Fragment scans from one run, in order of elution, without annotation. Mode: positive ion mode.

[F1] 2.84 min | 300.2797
137.1328 = 3.44
140.1402 = 12.87
171.1261 = 3.50
174.1150 = 2.74
191.1061 = 2.67
221.9386 = 2.74
233.9880 = 2.87
235.1708 = 4.65
252.1755 = 3.25
257.2375 = 2.93
263.7437 = 4.14
280.0997 = 3.06
298.7683 = 2.93
300.2769 = 100.00

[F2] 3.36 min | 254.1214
91.0573 = 88.48
107.0840 = 92.32
152.9745 = 90.40
158.0101 = 86.56
168.9954 = 76.96
170.0735 = 78.88
193.1230 = 98.08
193.1590 = 80.80
195.1344 = 90.40
199.0706 = 76.96
209.1877 = 100.00
210.0954 = 78.88
216.1184 = 96.16
252.0968 = 78.88

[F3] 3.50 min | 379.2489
81.9490 = 3.31
113.0566 = 2.91
207.0915 = 3.24
241.0772 = 2.84
261.0487 = 2.97
300.0947 = 4.05
312.7059 = 2.97
330.9751 = 3.04
334.8791 = 3.11
363.3030 = 3.04
376.9109 = 2.77
377.1945 = 3.18
377.2250 = 3.38
379.2441 = 100.00

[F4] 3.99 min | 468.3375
130.0865 = 14.18
131.0905 = 3.77
161.1332 = 3.29
177.1682 = 3.69
195.1396 = 3.37
225.1684 = 4.73
261.1427 = 3.29
325.9441 = 3.61
348.9195 = 3.69
375.6765 = 3.85
385.0468 = 3.85
393.2330 = 3.52
465.2784 = 4.89
468.3323 = 100.00

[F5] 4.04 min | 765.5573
220.9349 = 6.93
253.0680 = 6.23
288.9259 = 10.80
365.2138 = 5.96
432.7422 = 6.23
487.4673 = 6.79
598.1459 = 6.09
613.6960 = 7.06
630.2249 = 8.03
687.2883 = 6.23
699.6946 = 7.76
704.7579 = 6.93
758.8058 = 6.09
765.5477 = 100.00

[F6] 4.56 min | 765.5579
424.9077 = 5.29
491.6913 = 4.21
560.8653 = 6.66
569.7239 = 4.31
570.7458 = 4.50
648.3317 = 4.80
651.2389 = 5.68
655.8947 = 4.70
668.7411 = 4.21
671.8019 = 5.39
702.7524 = 4.80
707.4403 = 4.41
763.5286 = 17.43
765.5491 = 100.00

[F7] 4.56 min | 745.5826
221.1275 = 12.24
226.9516 = 12.61
273.1854 = 16.70
292.1481 = 13.92
333.2363 = 13.73
361.2049 = 19.10
591.3762 = 17.07
592.4019 = 13.73
671.5274 = 12.43
690.5457 = 12.81
707.5452 = 21.15
725.5637 = 29.49
743.4509 = 100.00
743.5717 = 43.41

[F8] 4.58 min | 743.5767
108.0884 = 22.49
133.1063 = 27.32
137.1005 = 21.79
185.1473 = 20.75
229.1939 = 31.14
273.1842 = 30.44
275.1921 = 22.83
361.2092 = 23.87
521.3901 = 20.75
653.5270 = 21.79
671.5347 = 33.57
707.5477 = 28.36
725.5562 = 100.00
726.5682 = 58.46

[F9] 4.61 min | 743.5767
161.1312 = 27.45
201.1279 = 25.62
273.1823 = 30.18
316.2285 = 26.52
321.2779 = 28.06
333.2400 = 33.85
672.5319 = 28.66
689.5298 = 64.94
690.5400 = 27.45
707.5468 = 79.26
708.5538 = 29.28
725.5540 = 100.00
726.5588 = 44.82
727.5577 = 35.68

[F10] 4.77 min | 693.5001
277.1467 = 67.64
354.9075 = 80.88
372.0888 = 77.90
424.9155 = 58.83
548.8208 = 63.21
562.2609 = 61.75
577.7661 = 58.83
585.5906 = 85.31
593.4482 = 63.21
597.3870 = 61.75
610.2398 = 64.72
631.6850 = 100.00
633.7928 = 61.75
673.4274 = 74.99

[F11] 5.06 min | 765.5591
128.9474 = 48.80
135.0502 = 50.00
203.1038 = 57.14
292.8977 = 42.86
371.1792 = 51.20
398.7928 = 55.98
424.8947 = 84.53
547.7766 = 64.32
559.0936 = 52.39
573.1774 = 45.26
590.3585 = 51.20
638.3101 = 50.00
655.3739 = 45.26
763.5255 = 100.00

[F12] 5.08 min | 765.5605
199.1462 = 72.61
324.1163 = 63.02
492.8913 = 87.72
497.1291 = 65.80
498.9369 = 50.70
527.7820 = 79.47
583.9195 = 56.21
633.7202 = 50.70
645.7733 = 52.09
676.7152 = 54.82
698.7570 = 71.27
723.6876 = 53.43
730.2561 = 63.02
763.5185 = 100.00

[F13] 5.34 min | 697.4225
220.0932 = 4.07
424.8975 = 4.93
476.2308 = 5.64
487.2787 = 4.07
549.2920 = 3.35
566.2372 = 3.57
571.2543 = 3.78
584.3289 = 25.34
585.3353 = 10.78
599.9438 = 3.43
601.3340 = 3.78
602.8774 = 3.85
642.7485 = 3.43
697.4147 = 100.00

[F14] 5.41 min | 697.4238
220.0915 = 5.80
274.1424 = 9.17
275.1518 = 2.28
285.1590 = 2.42
351.1915 = 5.34
380.3029 = 2.28
487.2667 = 6.30
584.3289 = 100.00
585.3306 = 33.56
586.3329 = 6.21
587.3414 = 3.06
597.3527 = 4.38
636.0785 = 2.19
655.1080 = 2.24

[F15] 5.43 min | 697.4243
220.0932 = 1.40
274.1397 = 1.80
369.2118 = 1.67
387.2210 = 2.00
476.2310 = 1.84
487.2833 = 2.15
488.2733 = 1.02
584.3307 = 33.37
585.3340 = 8.48
586.3304 = 3.84
589.3128 = 1.34
597.3568 = 1.37
598.3656 = 1.18
697.4144 = 100.00

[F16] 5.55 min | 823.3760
107.9642 = 6.34
361.2113 = 13.78
362.2086 = 11.22
372.0602 = 6.46
491.2849 = 5.61
591.3724 = 17.92
668.6890 = 5.61
671.2185 = 7.81
708.3081 = 6.46
724.2939 = 6.71
766.2808 = 6.10
779.7443 = 6.10
785.1949 = 5.73
821.3676 = 100.00

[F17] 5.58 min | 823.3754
194.1173 = 2.91
265.1618 = 2.68
313.1708 = 3.27
333.1550 = 3.15
361.2102 = 9.52
362.2073 = 5.11
370.0614 = 4.10
372.0613 = 6.30
591.3714 = 9.16
592.3723 = 4.17
674.2332 = 2.68
697.6534 = 2.74
821.3642 = 57.67
823.3630 = 100.00

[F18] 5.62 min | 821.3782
152.1009 = 11.71
226.9453 = 18.24
360.2292 = 15.09
361.2068 = 100.00
362.2180 = 22.30
370.0617 = 16.44
372.0595 = 25.00
379.2202 = 25.90
492.3000 = 22.75
500.8511 = 12.17
591.3701 = 92.57
592.3677 = 33.56
593.3768 = 13.73
647.3928 = 13.28

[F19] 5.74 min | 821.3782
152.1018 = 30.63
279.9101 = 41.49
339.2346 = 29.94
357.0965 = 46.95
361.2111 = 100.00
362.2052 = 43.56
370.0648 = 36.75
379.2404 = 31.98
444.8659 = 34.71
559.0462 = 32.67
591.3760 = 60.57
614.2381 = 39.45
669.2958 = 34.71
744.8508 = 34.71

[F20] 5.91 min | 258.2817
101.9436 = 34.51
121.0993 = 40.14
125.0917 = 31.71
141.0958 = 37.34
149.1805 = 32.40
161.9830 = 32.40
164.1459 = 32.40
189.1619 = 45.78
192.9491 = 35.93
196.1332 = 30.98
199.2367 = 32.40
236.9849 = 35.23
256.2630 = 40.14
256.2972 = 100.00

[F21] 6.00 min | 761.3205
134.9919 = 8.50
135.0459 = 7.95
234.0223 = 13.12
486.8533 = 8.14
648.2259 = 18.30
649.2083 = 11.83
649.2371 = 18.12
650.2111 = 21.45
651.2119 = 8.14
655.7371 = 12.20
719.3434 = 9.43
758.4541 = 8.50
759.4813 = 14.05
761.3095 = 100.00

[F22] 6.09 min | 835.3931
177.0588 = 11.63
226.9546 = 8.53
243.9352 = 8.53
341.2177 = 8.92
353.2413 = 9.88
375.2237 = 18.41
376.2201 = 11.43
388.1810 = 11.05
579.7442 = 12.40
605.3813 = 18.80
606.4030 = 18.99
694.2938 = 9.50
743.1965 = 8.72
835.3823 = 100.00

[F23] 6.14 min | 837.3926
226.9693 = 3.42
370.0464 = 6.27
375.2230 = 12.54
376.2273 = 4.24
393.2291 = 3.95
605.3865 = 11.08
606.3850 = 3.19
662.4128 = 3.83
694.2581 = 3.95
729.0098 = 3.37
778.8940 = 3.31
835.3799 = 88.53
835.5323 = 2.96
837.3801 = 100.00

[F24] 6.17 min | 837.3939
279.1617 = 2.91
370.0612 = 6.79
375.2227 = 23.11
376.2314 = 4.54
393.2334 = 5.05
506.3253 = 3.93
507.3097 = 3.93
605.3867 = 18.52
606.3900 = 3.93
661.4001 = 2.86
777.2640 = 2.65
797.7489 = 3.32
835.2664 = 2.75
835.3814 = 100.00

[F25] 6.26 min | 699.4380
138.0577 = 31.80
276.1515 = 74.01
398.8133 = 32.48
463.7613 = 29.22
489.2862 = 40.92
506.1575 = 34.40
519.1268 = 35.05
547.7495 = 29.22
568.8123 = 28.56
586.3468 = 100.00
587.3499 = 54.53
588.7888 = 41.56
590.1467 = 35.05
635.0818 = 38.32

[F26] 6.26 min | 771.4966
158.9700 = 71.22
271.1460 = 53.42
285.2606 = 68.48
295.9411 = 52.02
296.0164 = 58.90
480.3053 = 54.77
586.1789 = 53.42
636.8838 = 49.28
662.2394 = 100.00
671.7866 = 54.77
688.0983 = 69.83
691.2241 = 56.16
715.2065 = 54.77
769.7842 = 60.25

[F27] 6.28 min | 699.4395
220.0920 = 2.29
233.1250 = 1.93
276.1599 = 2.58
333.1724 = 2.29
476.2403 = 1.85
489.2914 = 4.72
527.4273 = 1.96
565.8025 = 2.00
584.3016 = 2.69
586.3458 = 29.59
587.3515 = 11.96
588.3541 = 2.51
599.3690 = 2.18
699.4319 = 100.00

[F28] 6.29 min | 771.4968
175.1494 = 7.73
292.2244 = 6.49
429.2723 = 7.88
430.7829 = 6.18
438.1133 = 6.34
639.6550 = 6.34
661.2636 = 6.49
662.2436 = 17.77
664.2480 = 10.20
671.3282 = 6.80
694.4309 = 8.65
697.0821 = 6.18
714.4196 = 6.49
771.4855 = 100.00

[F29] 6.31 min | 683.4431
184.1037 = 6.35
226.9519 = 5.60
347.1854 = 5.23
354.2525 = 5.11
367.2450 = 5.60
443.2904 = 5.73
560.8237 = 5.85
571.2841 = 5.48
590.2442 = 5.23
590.8439 = 5.60
595.2984 = 5.98
639.0212 = 5.23
677.2462 = 5.23
683.4376 = 100.00

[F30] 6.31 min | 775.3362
226.9527 = 8.13
345.2818 = 8.83
352.0595 = 11.83
476.2405 = 12.37
584.7734 = 8.83
662.2398 = 22.44
663.2390 = 22.97
664.2371 = 26.68
665.2326 = 24.56
771.4619 = 8.65
771.5027 = 20.31
772.4926 = 23.67
773.4972 = 13.60
775.3263 = 100.00

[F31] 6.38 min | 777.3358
220.0929 = 2.21
352.0494 = 2.55
354.0472 = 2.66
476.2359 = 2.59
565.1865 = 2.52
567.1828 = 2.88
662.2397 = 32.14
663.2426 = 15.39
664.2393 = 34.65
665.2422 = 13.54
775.3247 = 100.00

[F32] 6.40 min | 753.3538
170.1164 = 45.32
180.0993 = 62.05
181.1034 = 19.29
198.1116 = 33.72
214.1422 = 98.78
283.1990 = 66.54
284.0628 = 23.20
286.0615 = 29.68
311.1959 = 100.00
424.2803 = 20.51
442.2902 = 47.23
443.1512 = 27.11
443.2926 = 25.91
445.1501 = 18.75

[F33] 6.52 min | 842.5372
226.9470 = 9.94
530.2773 = 12.26
647.3565 = 45.65
648.3577 = 21.35
649.3635 = 10.36
661.3789 = 13.53
703.8385 = 10.15
724.4808 = 10.99
733.4056 = 18.60
739.4547 = 14.16
757.4690 = 35.52
758.4720 = 30.86
760.4620 = 10.15
842.5247 = 100.00

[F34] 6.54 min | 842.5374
532.3073 = 7.96
640.3967 = 8.78
647.3605 = 100.00
648.3646 = 51.99
649.3738 = 14.68
651.6488 = 9.33
658.3912 = 8.92
661.3768 = 14.68
732.4194 = 41.15
733.4138 = 12.34
757.4694 = 67.34
757.7088 = 7.96
758.4690 = 38.96
759.4781 = 20.16

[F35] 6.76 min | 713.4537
220.9353 = 4.35
226.9451 = 5.46
234.1062 = 7.34
365.1916 = 4.01
503.3134 = 5.97
512.3785 = 4.61
517.2196 = 4.10
552.1465 = 5.29
600.3569 = 24.49
601.3627 = 11.00
602.3580 = 4.86
651.8590 = 4.27
697.1342 = 3.92
713.4451 = 100.00

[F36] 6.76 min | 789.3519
226.9490 = 13.05
234.1097 = 17.40
307.1353 = 12.27
354.0408 = 12.54
437.1804 = 10.74
631.6808 = 11.51
676.2595 = 26.86
677.2540 = 17.65
678.2499 = 57.57
679.2531 = 27.61
687.5139 = 11.77
707.7742 = 11.51
718.3347 = 13.29
789.3416 = 100.00

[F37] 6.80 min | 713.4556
234.1081 = 8.21
276.1527 = 4.58
347.1961 = 6.22
490.2467 = 4.69
491.2510 = 3.17
503.3108 = 6.51
585.7884 = 3.11
598.6577 = 3.64
600.3624 = 100.00
601.3640 = 26.93
602.3678 = 8.27
613.3947 = 3.23
645.7192 = 3.29
692.4750 = 4.22

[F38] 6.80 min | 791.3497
234.1092 = 1.80
347.1884 = 2.56
352.0522 = 2.78
354.0481 = 3.42
490.2537 = 3.63
579.1953 = 4.00
581.1971 = 2.44
676.2544 = 33.15
677.2568 = 10.80
678.2534 = 29.71
679.2606 = 8.33
680.2610 = 3.27
789.3411 = 58.50
791.3408 = 100.00

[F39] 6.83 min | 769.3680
184.1285 = 15.62
194.1156 = 54.98
212.1252 = 23.91
228.1562 = 36.35
297.2140 = 46.14
325.2118 = 28.81
438.2961 = 12.24
443.1465 = 13.37
456.3127 = 12.81
457.3022 = 19.02
515.1879 = 14.12
543.1928 = 12.43
767.3550 = 79.10
769.3587 = 100.00

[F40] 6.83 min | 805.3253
235.0337 = 44.46
262.9203 = 40.41
441.2839 = 40.41
451.1218 = 45.44
601.9289 = 47.47
692.2219 = 100.00
693.2249 = 63.65
694.2230 = 49.49
705.2562 = 41.42
710.2210 = 43.45
730.7569 = 44.46
733.9240 = 52.53
737.2006 = 43.45
746.7859 = 47.47

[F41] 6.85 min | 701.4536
130.1003 = 9.83
226.9423 = 9.83
289.1829 = 8.81
333.1763 = 15.57
373.2397 = 12.09
473.8356 = 9.22
491.3124 = 9.01
569.0295 = 9.01
588.3580 = 100.00
588.6427 = 9.22
589.3625 = 26.43
590.3517 = 9.01
601.3832 = 19.67
635.4066 = 9.42

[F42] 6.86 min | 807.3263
226.9511 = 11.42
251.0833 = 16.35
602.4954 = 12.96
692.2257 = 16.67
694.2353 = 21.91
695.0269 = 13.58
695.2200 = 18.52
697.2955 = 14.81
702.7142 = 12.65
710.4279 = 13.89
738.4224 = 13.27
757.7530 = 14.20
796.6635 = 11.73
805.3123 = 100.00

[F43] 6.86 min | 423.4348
132.9971 = 12.14
152.0331 = 27.59
297.0955 = 13.02
308.9091 = 12.14
349.1985 = 12.81
401.1809 = 18.98
403.1565 = 95.17
403.6531 = 23.18
404.1520 = 100.00
404.6556 = 73.97
405.1532 = 19.64
406.1541 = 15.89
412.1580 = 22.52
423.4302 = 28.47

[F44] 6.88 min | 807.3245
200.9512 = 6.74
441.8451 = 6.74
491.2588 = 8.39
672.7927 = 7.89
689.6600 = 7.40
692.2277 = 20.07
693.2413 = 10.03
693.3342 = 6.91
694.2282 = 17.60
695.2220 = 8.39
733.4292 = 7.89
759.3659 = 8.72
805.3162 = 62.65
807.3128 = 100.00

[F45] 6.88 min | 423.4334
152.1462 = 8.39
349.1911 = 8.54
365.1952 = 8.39
403.1548 = 100.00
403.6577 = 34.59
404.1542 = 79.88
404.2411 = 14.48
404.6546 = 24.85
405.1552 = 10.97
405.6579 = 9.00
412.1604 = 10.52
413.1559 = 11.58
413.6569 = 12.65
423.4276 = 26.51

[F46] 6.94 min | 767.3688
184.1289 = 62.69
194.1169 = 100.00
212.1268 = 55.24
213.1472 = 44.79
228.1532 = 60.45
278.2477 = 40.31
283.1931 = 44.79
297.2143 = 58.94
325.2126 = 99.27
438.2955 = 99.27
456.2931 = 41.04
513.1906 = 45.52
678.4879 = 52.24
722.9444 = 41.04

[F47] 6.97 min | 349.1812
158.9725 = 5.24
270.3090 = 4.07
281.1274 = 4.17
293.2083 = 3.78
311.3423 = 3.88
335.2112 = 3.88
347.1293 = 4.17
349.1775 = 100.00

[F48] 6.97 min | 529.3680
126.0641 = 7.04
152.0702 = 5.19
153.0708 = 5.65
220.0919 = 7.27
260.1248 = 5.08
305.2163 = 5.42
314.1582 = 4.96
349.1868 = 5.08
447.8735 = 6.11
465.3128 = 7.84
467.3201 = 5.31
497.3327 = 15.11
499.3422 = 5.88
529.3622 = 100.00

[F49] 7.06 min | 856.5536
562.3124 = 2.56
563.3054 = 2.52
661.3784 = 48.29
662.3810 = 17.22
663.3862 = 4.74
672.4194 = 2.43
746.4332 = 15.50
747.4349 = 8.97
748.4374 = 2.67
753.4724 = 2.32
771.4880 = 45.87
772.4913 = 16.80
773.4935 = 5.50
856.5422 = 100.00

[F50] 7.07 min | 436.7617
161.0964 = 11.47
213.0460 = 13.00
295.6812 = 10.90
314.1703 = 13.95
372.1793 = 12.81
381.7013 = 100.00
382.2015 = 57.76
382.7003 = 22.56
384.7104 = 24.85
385.2050 = 15.49
410.2222 = 16.06
427.7461 = 29.44
428.2538 = 28.49
436.7574 = 99.22

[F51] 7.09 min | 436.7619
215.0703 = 6.33
275.1426 = 5.98
316.6583 = 7.97
339.1631 = 7.03
340.1806 = 8.67
381.7014 = 100.00
382.2036 = 53.56
382.7429 = 7.86
383.2022 = 13.83
383.6954 = 10.90
394.2337 = 7.50
394.7236 = 8.21
427.7543 = 14.06
428.2467 = 13.83

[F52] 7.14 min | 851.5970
533.3311 = 4.19
562.3072 = 7.13
632.3604 = 4.19
661.3769 = 100.00
662.3812 = 13.20
672.4139 = 8.32
673.4160 = 5.69
746.4308 = 42.85
747.4288 = 10.07
753.4725 = 12.82
754.4839 = 5.69
771.4872 = 87.11
772.4891 = 15.64
834.5331 = 4.25

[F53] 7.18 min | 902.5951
158.9657 = 2.54
226.9489 = 3.81
269.9604 = 2.34
517.3090 = 2.49
520.2420 = 3.00
594.3111 = 2.59
617.1965 = 2.34
646.4131 = 3.00
743.4991 = 2.95
744.4908 = 4.22
782.3303 = 2.90
818.8489 = 2.59
823.6743 = 2.39
902.5826 = 100.00

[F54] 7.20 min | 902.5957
123.0629 = 51.45
560.3431 = 100.00
561.3413 = 50.48
562.3221 = 46.58
630.2250 = 58.22
646.4144 = 71.84
680.2052 = 49.52
727.0067 = 44.64
743.4910 = 87.35
744.5080 = 73.77
746.4622 = 62.13
758.8498 = 49.52
789.5029 = 50.48
887.2037 = 44.64

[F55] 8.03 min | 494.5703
158.9575 = 7.84
167.0452 = 5.36
220.9352 = 5.10
226.9537 = 10.85
288.9212 = 23.66
353.2675 = 7.06
356.9160 = 5.49
362.9319 = 4.97
381.3106 = 5.75
403.8652 = 5.10
418.8614 = 5.75
424.2310 = 5.10
491.4442 = 6.54
494.5640 = 100.00

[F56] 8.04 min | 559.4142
226.9486 = 50.65
266.1580 = 65.31
288.9132 = 53.34
380.1876 = 48.01
430.3034 = 53.34
485.4487 = 50.65
497.3703 = 94.62
498.3693 = 63.96
526.3714 = 84.00
527.3697 = 49.31
529.3921 = 98.61
530.4072 = 100.00
553.3723 = 59.97
557.3871 = 53.34

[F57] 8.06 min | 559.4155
220.0906 = 10.52
223.1206 = 8.58
226.9513 = 6.98
263.1295 = 8.15
304.2535 = 8.58
402.8015 = 5.90
495.3465 = 6.54
497.3813 = 7.51
527.3773 = 14.70
528.3826 = 7.08
529.3942 = 10.08
530.3962 = 10.52
557.3784 = 20.39
559.4072 = 100.00

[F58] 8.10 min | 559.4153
162.9393 = 8.07
177.1117 = 8.54
271.1589 = 9.31
288.9233 = 8.39
304.2814 = 9.47
307.1629 = 8.07
345.1850 = 7.45
424.9099 = 7.45
439.2507 = 7.92
495.3479 = 11.03
525.3592 = 9.31
527.3771 = 13.66
529.3908 = 11.34
557.3918 = 100.00

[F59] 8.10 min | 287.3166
169.0188 = 84.45
170.0451 = 79.96
176.9025 = 79.96
189.1525 = 77.77
240.9172 = 71.09
268.2965 = 75.53
285.3344 = 100.00

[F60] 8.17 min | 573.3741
288.9176 = 82.61
295.1674 = 100.00
409.2946 = 89.11
503.3933 = 80.38
504.0098 = 76.05
548.8113 = 86.94
571.3379 = 69.55

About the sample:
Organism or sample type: Cyanobacteria
MS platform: maXis
Preparation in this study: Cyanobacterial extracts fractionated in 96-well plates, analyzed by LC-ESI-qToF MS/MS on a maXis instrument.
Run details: method: LC-ESI-qToF MS/MS, maXis
Project: Cyanobacteria
MassIVE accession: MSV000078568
